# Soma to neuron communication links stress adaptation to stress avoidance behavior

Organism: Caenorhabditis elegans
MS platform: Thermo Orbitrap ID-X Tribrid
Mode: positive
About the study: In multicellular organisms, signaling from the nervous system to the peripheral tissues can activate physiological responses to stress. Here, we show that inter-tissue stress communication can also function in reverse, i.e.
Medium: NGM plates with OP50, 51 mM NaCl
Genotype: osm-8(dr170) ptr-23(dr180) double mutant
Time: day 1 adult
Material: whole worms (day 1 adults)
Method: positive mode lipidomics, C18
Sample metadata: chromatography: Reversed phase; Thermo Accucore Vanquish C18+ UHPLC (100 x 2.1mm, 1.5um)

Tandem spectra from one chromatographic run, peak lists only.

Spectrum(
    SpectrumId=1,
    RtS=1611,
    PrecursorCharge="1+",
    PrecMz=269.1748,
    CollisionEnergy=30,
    ms2={91.870: 53, 96.881: 68, 104.992: 100, 205.100: 63}
)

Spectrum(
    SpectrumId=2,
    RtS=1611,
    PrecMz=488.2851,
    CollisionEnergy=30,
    ms2={82.110: 67, 88.112: 100, 382.488: 64, 454.483: 64}
)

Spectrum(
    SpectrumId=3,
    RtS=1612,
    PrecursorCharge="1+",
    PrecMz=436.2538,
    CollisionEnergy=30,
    ms2={63.909: 100, 97.064: 93, 99.045: 78, 416.326: 76}
)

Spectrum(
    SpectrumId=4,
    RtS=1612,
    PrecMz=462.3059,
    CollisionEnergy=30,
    ms2={88.112: 100, 93.917: 39, 94.958: 40, 249.016: 44, 410.028: 49}
)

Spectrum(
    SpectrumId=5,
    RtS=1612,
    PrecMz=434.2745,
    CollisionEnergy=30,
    ms2={79.952: 60, 88.112: 100, 113.060: 59, 123.079: 56, 183.865: 51, 266.744: 53, 321.308: 55, 329.370: 53}
)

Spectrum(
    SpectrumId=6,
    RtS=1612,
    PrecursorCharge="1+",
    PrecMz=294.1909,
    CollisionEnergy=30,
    ms2={51.284: 88, 51.343: 98, 52.505: 84, 53.163: 100, 58.649: 98, 70.824: 86, 96.852: 99, 134.534: 85, 137.232: 95, 179.299: 87}
)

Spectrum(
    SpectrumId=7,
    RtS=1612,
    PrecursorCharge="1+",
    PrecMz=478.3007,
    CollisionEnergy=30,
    ms2={94.341: 80, 97.065: 100, 171.887: 84}
)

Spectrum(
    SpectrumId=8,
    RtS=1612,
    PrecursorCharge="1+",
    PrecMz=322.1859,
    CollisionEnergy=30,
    ms2={55.394: 88, 66.728: 89, 104.249: 93, 145.140: 85, 161.510: 94, 165.937: 100, 216.621: 91, 280.649: 83}
)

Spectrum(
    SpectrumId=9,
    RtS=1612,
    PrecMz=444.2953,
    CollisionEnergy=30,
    ms2={69.926: 49, 88.112: 100, 102.128: 54, 273.078: 52}
)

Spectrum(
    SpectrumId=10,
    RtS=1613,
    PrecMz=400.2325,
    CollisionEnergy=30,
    ms2={51.424: 58, 56.775: 61, 70.499: 57, 75.276: 52, 88.112: 100, 101.000: 60, 234.949: 56}
)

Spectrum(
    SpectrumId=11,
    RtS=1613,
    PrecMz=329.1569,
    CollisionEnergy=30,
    ms2={103.887: 77, 149.659: 72, 171.437: 74, 329.157: 100}
)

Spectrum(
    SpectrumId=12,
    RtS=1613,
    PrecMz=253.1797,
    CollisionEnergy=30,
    ms2={68.251: 88, 70.448: 100, 83.097: 99}
)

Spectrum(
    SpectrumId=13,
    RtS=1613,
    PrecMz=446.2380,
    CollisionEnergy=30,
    ms2={88.112: 100, 99.044: 33, 115.076: 32, 406.295: 35}
)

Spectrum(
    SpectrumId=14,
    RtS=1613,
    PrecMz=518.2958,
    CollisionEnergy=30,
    ms2={59.060: 65, 86.886: 55, 88.112: 100, 163.198: 61, 231.106: 51}
)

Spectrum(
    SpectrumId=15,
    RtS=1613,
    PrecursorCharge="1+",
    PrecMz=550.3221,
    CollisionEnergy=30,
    ms2={62.176: 72, 83.525: 76, 87.654: 76, 145.945: 75, 531.897: 100}
)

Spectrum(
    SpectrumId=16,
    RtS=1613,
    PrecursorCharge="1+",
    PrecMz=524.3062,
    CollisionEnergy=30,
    ms2={57.375: 100, 60.098: 85, 66.407: 82, 77.350: 98, 110.799: 83, 127.670: 96, 306.441: 95, 512.096: 95}
)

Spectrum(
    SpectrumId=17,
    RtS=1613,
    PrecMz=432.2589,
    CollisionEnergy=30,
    ms2={59.061: 34, 68.032: 26, 88.112: 100, 109.082: 29}
)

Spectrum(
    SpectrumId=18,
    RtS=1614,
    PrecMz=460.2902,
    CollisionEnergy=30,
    ms2={59.060: 87, 88.112: 100, 286.909: 82, 391.923: 87}
)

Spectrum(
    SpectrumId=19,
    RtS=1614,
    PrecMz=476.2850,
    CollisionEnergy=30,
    ms2={59.060: 67, 88.112: 96, 89.035: 58, 102.127: 100, 104.886: 65, 129.968: 58, 206.763: 59, 290.010: 62, 441.970: 60}
)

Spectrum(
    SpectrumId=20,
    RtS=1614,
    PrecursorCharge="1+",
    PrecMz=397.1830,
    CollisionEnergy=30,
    ms2={60.069: 90, 69.548: 78, 73.671: 73, 154.336: 100, 209.080: 95, 278.621: 84}
)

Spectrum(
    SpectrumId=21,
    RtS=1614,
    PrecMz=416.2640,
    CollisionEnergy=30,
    ms2={55.879: 74, 61.954: 62, 67.914: 62, 69.382: 78, 87.517: 73, 88.112: 100, 122.723: 69, 143.785: 65}
)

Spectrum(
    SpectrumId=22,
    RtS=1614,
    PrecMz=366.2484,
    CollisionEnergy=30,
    ms2={52.670: 96, 57.718: 89, 70.679: 89, 137.828: 90, 219.125: 92, 292.453: 100}
)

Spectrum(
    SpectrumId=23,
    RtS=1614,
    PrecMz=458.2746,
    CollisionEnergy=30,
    ms2={50.953: 51, 88.112: 100, 123.080: 49, 183.850: 52}
)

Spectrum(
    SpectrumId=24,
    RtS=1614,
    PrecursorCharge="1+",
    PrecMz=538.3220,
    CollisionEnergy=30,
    ms2={105.311: 86, 213.413: 87, 260.521: 100}
)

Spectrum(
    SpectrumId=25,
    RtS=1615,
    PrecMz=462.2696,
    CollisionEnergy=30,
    ms2={87.119: 46, 88.112: 100, 97.065: 55, 99.044: 54, 113.060: 50, 204.944: 44, 432.475: 47}
)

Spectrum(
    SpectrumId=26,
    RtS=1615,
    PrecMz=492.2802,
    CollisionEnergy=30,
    ms2={59.060: 100, 88.112: 58, 105.062: 50, 296.342: 45, 467.816: 53}
)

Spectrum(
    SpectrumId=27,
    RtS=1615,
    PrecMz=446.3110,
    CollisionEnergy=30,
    ms2={55.025: 32, 88.112: 100, 102.127: 42, 370.137: 33}
)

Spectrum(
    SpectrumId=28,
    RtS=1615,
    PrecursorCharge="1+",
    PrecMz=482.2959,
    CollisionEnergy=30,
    ms2={77.699: 82, 78.717: 84, 83.398: 81, 98.189: 76, 101.363: 100, 106.003: 92, 120.357: 87, 346.442: 100, 360.613: 92}
)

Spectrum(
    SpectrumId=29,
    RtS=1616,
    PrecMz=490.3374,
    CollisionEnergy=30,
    ms2={59.060: 68, 88.112: 100, 109.722: 31, 115.642: 34, 133.186: 33, 149.363: 29, 153.606: 33, 204.042: 31}
)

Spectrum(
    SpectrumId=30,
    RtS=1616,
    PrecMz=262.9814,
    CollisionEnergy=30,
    ms2={85.517: 31, 94.173: 27, 104.992: 100, 119.829: 28, 180.551: 27, 204.969: 31, 233.134: 27}
)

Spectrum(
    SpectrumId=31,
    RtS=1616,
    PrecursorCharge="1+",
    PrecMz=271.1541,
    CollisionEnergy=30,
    ms2={58.520: 99, 73.460: 99, 97.272: 95, 109.208: 100}
)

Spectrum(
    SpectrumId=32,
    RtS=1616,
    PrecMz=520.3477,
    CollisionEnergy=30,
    ms2={59.060: 98, 97.064: 94, 166.003: 77, 206.836: 100, 230.080: 79, 407.128: 83}
)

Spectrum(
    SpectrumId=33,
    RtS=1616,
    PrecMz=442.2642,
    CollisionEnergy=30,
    ms2={53.602: 84, 61.519: 92, 64.722: 93, 101.334: 92, 104.866: 86, 289.310: 100}
)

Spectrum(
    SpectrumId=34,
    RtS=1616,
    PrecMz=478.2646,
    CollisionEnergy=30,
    ms2={97.065: 100, 107.011: 70, 114.059: 71, 123.081: 73, 142.069: 75, 167.014: 63, 181.109: 68, 324.674: 70, 472.278: 70}
)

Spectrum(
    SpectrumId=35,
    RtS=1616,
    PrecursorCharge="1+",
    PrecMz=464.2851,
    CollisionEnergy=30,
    ms2={51.896: 76, 59.060: 100, 79.379: 84, 97.361: 81, 130.563: 79, 148.381: 77, 334.689: 91}
)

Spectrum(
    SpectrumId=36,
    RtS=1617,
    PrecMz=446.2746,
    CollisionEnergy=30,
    ms2={59.060: 29, 60.064: 28, 88.112: 100, 348.149: 28, 399.999: 32}
)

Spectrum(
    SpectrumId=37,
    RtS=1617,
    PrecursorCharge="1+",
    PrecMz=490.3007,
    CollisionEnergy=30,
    ms2={88.112: 100, 97.065: 45, 167.896: 40, 354.946: 39}
)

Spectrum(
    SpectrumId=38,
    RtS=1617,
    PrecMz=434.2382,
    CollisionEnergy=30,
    ms2={57.043: 62, 74.096: 85, 88.112: 100, 97.065: 71, 125.095: 71}
)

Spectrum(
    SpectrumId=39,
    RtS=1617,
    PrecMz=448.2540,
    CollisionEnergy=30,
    ms2={88.112: 100, 97.064: 24, 99.044: 27, 141.092: 19}
)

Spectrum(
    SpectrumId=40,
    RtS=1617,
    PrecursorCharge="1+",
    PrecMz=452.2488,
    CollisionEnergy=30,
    ms2={51.566: 71, 58.972: 81, 65.157: 93, 92.204: 73, 284.161: 100}
)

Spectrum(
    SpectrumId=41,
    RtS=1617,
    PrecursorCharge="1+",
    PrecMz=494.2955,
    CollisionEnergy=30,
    ms2={88.112: 100, 108.134: 86, 170.047: 90, 323.132: 84, 425.427: 94}
)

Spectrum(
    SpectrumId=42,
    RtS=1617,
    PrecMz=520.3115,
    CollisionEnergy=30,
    ms2={59.060: 54, 72.046: 63, 88.112: 100, 97.985: 56, 130.859: 50, 153.091: 46}
)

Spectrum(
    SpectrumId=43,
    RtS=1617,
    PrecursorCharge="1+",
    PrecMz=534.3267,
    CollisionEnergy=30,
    ms2={85.066: 84, 88.112: 81, 200.081: 80, 228.269: 100}
)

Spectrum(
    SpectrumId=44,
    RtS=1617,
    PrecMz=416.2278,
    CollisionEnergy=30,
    ms2={63.218: 34, 77.872: 29, 79.114: 32, 84.669: 33, 88.112: 100, 146.510: 32, 258.398: 34, 263.639: 35}
)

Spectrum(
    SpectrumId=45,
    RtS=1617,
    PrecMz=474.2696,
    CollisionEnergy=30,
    ms2={59.061: 80, 87.867: 52, 88.112: 100, 308.104: 63, 339.417: 52, 435.359: 50}
)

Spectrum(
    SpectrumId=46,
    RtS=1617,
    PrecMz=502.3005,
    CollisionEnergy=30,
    ms2={88.112: 100, 91.931: 89}
)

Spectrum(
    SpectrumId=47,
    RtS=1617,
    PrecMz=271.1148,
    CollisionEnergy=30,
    ms2={52.244: 94, 87.234: 82, 113.059: 92, 197.078: 100, 229.161: 93}
)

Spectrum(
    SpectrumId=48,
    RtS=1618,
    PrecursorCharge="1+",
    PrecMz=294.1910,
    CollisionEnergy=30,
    ms2={50.401: 94, 79.736: 92, 82.643: 100, 213.385: 91, 274.778: 90}
)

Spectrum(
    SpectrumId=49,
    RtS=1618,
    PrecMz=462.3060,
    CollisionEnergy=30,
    ms2={74.938: 45, 79.076: 47, 88.112: 100, 102.128: 54, 179.107: 56, 331.062: 54}
)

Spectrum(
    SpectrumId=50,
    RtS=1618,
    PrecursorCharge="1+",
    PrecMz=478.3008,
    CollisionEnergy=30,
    ms2={85.903: 70, 96.008: 70, 97.065: 100, 99.044: 70, 113.059: 95, 169.084: 70, 375.052: 60}
)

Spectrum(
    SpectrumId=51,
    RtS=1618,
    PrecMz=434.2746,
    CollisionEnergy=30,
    ms2={88.112: 100, 97.065: 78, 150.097: 38, 156.001: 43}
)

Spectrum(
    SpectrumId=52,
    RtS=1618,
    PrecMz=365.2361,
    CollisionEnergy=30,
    ms2={53.893: 75, 53.908: 87, 59.060: 100, 70.101: 82, 75.024: 89, 75.045: 76, 104.992: 94, 116.079: 84, 135.080: 91, 190.941: 79}
)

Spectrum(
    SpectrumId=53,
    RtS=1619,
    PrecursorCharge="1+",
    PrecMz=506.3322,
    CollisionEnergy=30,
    ms2={59.049: 58, 88.112: 100, 97.064: 57, 97.980: 45, 99.043: 69, 123.080: 41, 137.096: 48}
)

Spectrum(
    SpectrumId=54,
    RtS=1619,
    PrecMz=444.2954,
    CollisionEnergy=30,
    ms2={67.915: 47, 88.112: 100, 142.942: 42, 173.103: 50, 181.813: 50, 259.857: 46}
)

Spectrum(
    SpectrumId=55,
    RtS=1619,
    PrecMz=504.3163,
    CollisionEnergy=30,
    ms2={59.060: 79, 59.897: 52, 88.112: 100, 195.996: 51, 401.952: 52}
)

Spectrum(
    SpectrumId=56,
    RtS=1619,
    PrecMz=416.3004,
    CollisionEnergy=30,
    ms2={70.066: 36, 88.112: 100, 137.365: 30, 139.782: 39, 256.353: 33}
)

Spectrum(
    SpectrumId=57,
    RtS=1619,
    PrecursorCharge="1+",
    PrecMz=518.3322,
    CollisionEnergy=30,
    ms2={59.060: 47, 88.112: 100, 99.044: 38, 99.080: 48, 226.048: 36}
)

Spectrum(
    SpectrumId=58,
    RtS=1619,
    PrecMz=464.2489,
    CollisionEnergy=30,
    ms2={88.112: 100, 89.873: 69, 97.064: 98, 99.044: 74, 102.127: 67, 202.858: 58}
)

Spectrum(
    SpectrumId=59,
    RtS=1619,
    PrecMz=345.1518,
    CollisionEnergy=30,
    ms2={55.059: 58, 74.097: 67, 88.112: 80, 93.064: 72, 104.993: 100, 123.042: 89, 261.194: 69}
)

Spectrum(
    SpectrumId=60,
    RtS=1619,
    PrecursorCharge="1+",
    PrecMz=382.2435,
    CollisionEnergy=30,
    ms2={62.139: 81, 101.878: 75, 104.134: 100, 115.717: 86, 291.776: 76}
)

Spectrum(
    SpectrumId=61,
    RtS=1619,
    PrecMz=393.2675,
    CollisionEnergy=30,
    ms2={59.060: 100, 97.064: 77, 111.032: 71, 113.059: 89, 114.105: 97, 176.840: 85}
)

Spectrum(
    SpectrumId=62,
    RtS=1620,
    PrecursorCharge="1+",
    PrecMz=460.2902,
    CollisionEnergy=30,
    ms2={53.826: 48, 76.706: 46, 88.112: 100, 118.339: 43, 119.085: 66, 135.080: 43}
)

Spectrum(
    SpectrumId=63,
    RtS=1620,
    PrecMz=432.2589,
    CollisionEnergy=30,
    ms2={59.060: 43, 74.096: 38, 88.112: 100, 97.065: 45, 129.080: 31}
)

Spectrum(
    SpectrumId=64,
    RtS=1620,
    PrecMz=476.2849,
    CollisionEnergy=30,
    ms2={59.060: 100, 73.103: 64, 88.112: 87, 92.070: 77, 105.100: 67, 128.908: 64, 187.883: 78, 216.162: 62, 255.062: 65, 388.706: 67}
)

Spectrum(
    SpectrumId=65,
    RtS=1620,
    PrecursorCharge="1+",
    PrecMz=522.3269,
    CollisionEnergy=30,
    ms2={59.060: 75, 88.112: 100, 97.065: 83, 99.044: 72, 152.908: 71, 166.802: 58, 244.910: 88}
)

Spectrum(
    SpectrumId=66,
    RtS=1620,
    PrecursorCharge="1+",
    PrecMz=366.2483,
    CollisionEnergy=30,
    ms2={93.597: 100, 118.453: 87, 141.999: 91, 196.366: 91, 237.395: 94}
)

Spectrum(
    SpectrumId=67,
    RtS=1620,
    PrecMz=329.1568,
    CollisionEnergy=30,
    ms2={59.060: 100, 61.037: 71, 85.941: 69, 99.045: 82, 115.076: 79}
)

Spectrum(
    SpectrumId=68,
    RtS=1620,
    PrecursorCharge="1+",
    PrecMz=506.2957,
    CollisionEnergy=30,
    ms2={88.112: 100, 101.059: 57, 109.935: 50, 111.936: 57, 123.081: 61}
)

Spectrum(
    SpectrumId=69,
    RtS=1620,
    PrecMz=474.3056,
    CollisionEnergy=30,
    ms2={61.113: 34, 88.112: 100, 100.717: 43, 152.335: 45, 313.143: 42, 424.561: 45}
)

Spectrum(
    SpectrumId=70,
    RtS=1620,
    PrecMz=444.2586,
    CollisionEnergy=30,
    ms2={50.969: 46, 51.907: 53, 88.112: 100, 102.127: 61, 173.035: 49}
)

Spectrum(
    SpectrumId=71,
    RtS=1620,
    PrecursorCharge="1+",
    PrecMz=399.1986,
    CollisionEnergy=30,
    ms2={53.240: 79, 59.060: 96, 59.073: 100, 76.058: 85, 163.312: 83, 193.326: 78, 247.564: 85}
)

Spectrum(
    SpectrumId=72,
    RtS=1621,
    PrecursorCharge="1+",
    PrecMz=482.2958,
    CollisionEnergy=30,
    ms2={62.946: 100, 70.662: 86, 90.031: 92, 92.736: 84, 131.955: 87}
)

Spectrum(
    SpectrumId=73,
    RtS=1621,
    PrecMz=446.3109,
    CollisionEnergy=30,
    ms2={59.061: 44, 60.081: 40, 67.172: 35, 68.343: 31, 79.665: 30, 81.168: 32, 88.112: 100, 96.572: 33, 223.576: 36}
)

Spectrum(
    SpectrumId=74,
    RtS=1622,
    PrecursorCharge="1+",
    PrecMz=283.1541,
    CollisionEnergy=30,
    ms2={50.201: 39, 99.328: 38, 104.992: 100, 111.714: 37, 169.521: 36}
)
